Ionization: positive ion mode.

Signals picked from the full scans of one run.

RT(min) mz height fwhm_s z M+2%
10.61 319.192 5.8e4 2 1 -
10.61 506.357 5.6e4 2 1 -
10.61 464.748 4.6e4 2 2 -
10.61 321.210 4.2e4 2 1 -
10.61 139.987 2.9e5 3 1 33
10.62 98.960 4.6e4 3 - -
10.62 137.987 7.3e4 6 1 -
10.63 96.960 5.3e4 8 - -
10.63 230.141 4.3e4 5 - -
10.64 230.138 4.7e4 6 1 -
10.64 172.954 4.4e4 3 - -
10.64 124.086 6.4e4 5 - -
10.64 142.976 5.2e4 8 - -
10.67 128.951 2.4e5 39 - -
10.68 158.960 9.3e4 15 - -
10.68 125.985 2.7e5 18 - -
10.70 97.990 7.6e4 15 - -
10.71 130.967 3.5e5 14 1 -
10.93 113.964 4.2e5 37 - -
10.93 154.989 8.4e4 29 - -
11.00 214.917 1.1e6 1 - -
11.00 84.958 9.4e5 1 - -
11.00 344.876 1.9e5 3 - -
11.00 232.927 1.0e5 2 - -
11.00 298.041 8.7e4 2 - -
11.00 279.092 5.7e4 2 - -
11.01 182.985 4.6e4 26 - -
11.03 141.958 3.2e5 41 - -
11.50 214.917 1.1e6 1 - -
11.50 84.958 1.0e6 1 1 -
11.50 344.876 2.0e5 2 - -
11.50 298.042 1.2e5 2 - -
11.50 232.927 1.0e5 2 - -
11.50 279.093 6.8e4 2 1 -
11.50 316.052 4.3e4 1 1 -
11.79 236.070 4.0e4 3 - -
11.93 236.070 4.0e4 2 - -
